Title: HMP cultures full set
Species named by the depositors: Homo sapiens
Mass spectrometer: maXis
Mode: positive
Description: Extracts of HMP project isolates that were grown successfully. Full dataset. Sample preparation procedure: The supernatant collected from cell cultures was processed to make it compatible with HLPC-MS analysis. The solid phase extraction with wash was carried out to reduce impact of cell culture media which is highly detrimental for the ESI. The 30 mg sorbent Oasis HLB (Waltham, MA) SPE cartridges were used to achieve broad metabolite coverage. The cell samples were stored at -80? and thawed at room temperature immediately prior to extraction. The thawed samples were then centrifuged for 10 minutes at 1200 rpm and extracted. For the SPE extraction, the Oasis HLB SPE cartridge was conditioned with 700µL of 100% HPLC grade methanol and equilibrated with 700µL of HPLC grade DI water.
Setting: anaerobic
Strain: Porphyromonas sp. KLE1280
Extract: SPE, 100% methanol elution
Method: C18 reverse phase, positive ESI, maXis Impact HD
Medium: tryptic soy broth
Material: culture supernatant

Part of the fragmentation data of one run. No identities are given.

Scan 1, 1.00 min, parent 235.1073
dominant, over 60% | 120.0803	235.1103
major, 25 to 60% | 207.1158
minor, 5 to 25% | 91.0529	121.0793	189.0999	162.0901	217.0987	225.0395	114.0408	113.0326	208.1129	163.0890	205.0978
trace, up to 5% | 127.0748	119.8502	87.0509	207.0276	86.0955	133.0868	179.1176	144.0528	110.0699	186.9727	132.0869	95.0604	166.0641	187.0877

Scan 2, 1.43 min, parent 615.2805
dominant, over 60% | 615.2850	247.1108
major, 25 to 60% | 129.1009
minor, 5 to 25% | 369.1726	333.0520	205.0951	376.1467	168.1022	331.0570	84.0735	181.0936	240.9863	243.2026	86.0990	352.0107	223.9863	241.9470	248.1185	286.1652	330.1269	357.2016	597.2794	341.1184	539.1976	245.9420	99.0567	492.7253	206.0852

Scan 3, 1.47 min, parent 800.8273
dominant, over 60% | 280.0964
major, 25 to 60% | 410.1535
minor, 5 to 25% | 335.0910	410.6566	261.1224	283.1066	281.0969	363.0877	317.0818
trace, up to 5% | 336.0927	299.0733	411.1551	318.0875	136.0722	154.0739	233.1246	229.0517	345.0814	155.0766	262.1271	559.1779	211.0318	168.0487	560.1865	300.0712	284.1041

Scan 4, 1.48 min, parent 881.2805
dominant, over 60% | 361.0470	333.0529
major, 25 to 60% | 575.1586	362.0510
minor, 5 to 25% | 576.1609	334.0550	209.0008	315.0420	331.0554	573.1625
trace, up to 5% | 359.0464	329.0252	317.0671	162.9861	363.0477	360.0543	227.0120	240.9899	361.1185	197.0007	621.1575	194.9791	261.1175	347.0329	350.0660	222.9809	303.0229	180.9976

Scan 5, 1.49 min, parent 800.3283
dominant, over 60% | 280.0976
major, 25 to 60% | 410.1544	335.0908
minor, 5 to 25% | 410.6558	363.0854	317.0803	283.1068	411.1564	345.0776	261.1226	336.0919	299.0692	281.0958	541.1917
trace, up to 5% | 284.1124	605.1911	559.1857	136.0753	318.0815	300.0725	430.6659	154.0704	229.0479	211.0316	107.0487	155.0810	410.1080	217.1351

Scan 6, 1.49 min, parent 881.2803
dominant, over 60% | 361.0474	333.0543
major, 25 to 60% | 575.1619
minor, 5 to 25% | 362.0541	334.0506	358.0764	208.9999	576.1630	359.0538	574.1955	315.0419	363.0553	360.0483	317.0580	333.0092
trace, up to 5% | 330.0696	212.9929	240.9841	573.1631	577.1689	402.0770	227.0165	228.0125	351.0306	232.0366	261.1201	318.0769	332.0801

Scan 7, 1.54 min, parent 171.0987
dominant, over 60% | 171.0987
minor, 5 to 25% | 145.9677	169.0576	120.9795	118.9574	155.9955	88.9501	126.0895

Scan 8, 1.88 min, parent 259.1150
dominant, over 60% | 259.1151
trace, up to 5% | 242.1474	136.0789	107.0301	129.0981	233.0298	115.0676	101.1035	201.9989	253.0185	231.1761	84.0795	85.0588	131.9765	99.9861	211.0943	217.0946	130.0779

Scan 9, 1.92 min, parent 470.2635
dominant, over 60% | 244.1287
minor, 5 to 25% | 181.1334	147.0771	210.1350	225.0432	453.2513	209.1218	245.1319	83.0687	201.0037	272.1777	377.2257	86.0953	369.1674
trace, up to 5% | 199.0890	123.0773	77.0345	136.0902	148.0384	227.0977	277.1148	441.2047	182.1235	324.0716	343.1828	423.1822	172.0591	182.1389

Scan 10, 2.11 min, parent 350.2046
dominant, over 60% | 350.2046
minor, 5 to 25% | 253.1536	86.0947	138.0562	303.0871
trace, up to 5% | 322.2147	126.0769	218.1166	145.0293	264.1157	113.0699	348.1819	171.0786	178.0654	195.1132	268.1024	116.0721	140.0676	254.1600	87.0988	164.0653	177.0598	195.0492	201.1150	251.1167	241.0922	251.1341	323.2057

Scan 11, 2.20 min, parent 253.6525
dominant, over 60% | 136.0758	129.1021
major, 25 to 60% | 116.0689	84.0804	147.0435
minor, 5 to 25% | 91.0525	228.1687	119.0505	85.0781	137.0766	226.0404	183.1408
trace, up to 5% | 215.1329	200.0820	207.0319	188.0706	122.0636	130.1044	138.0845	134.0679	230.0352	199.1162	210.1641	211.1422	219.1240	246.1756	184.1500	120.0587

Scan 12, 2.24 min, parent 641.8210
dominant, over 60% | 314.1704
major, 25 to 60% | 641.8214	269.1064	217.1177
minor, 5 to 25% | 397.1668	485.2383	235.1193	533.7637	534.2689	315.1705	485.7462	110.0706	252.0819	166.0586	363.1753	266.1211	218.1185	207.1244	155.0961	398.1614	208.1068	101.0699	196.0897	241.1111
trace, up to 5% | 270.1099	324.6522	195.1116	573.3152
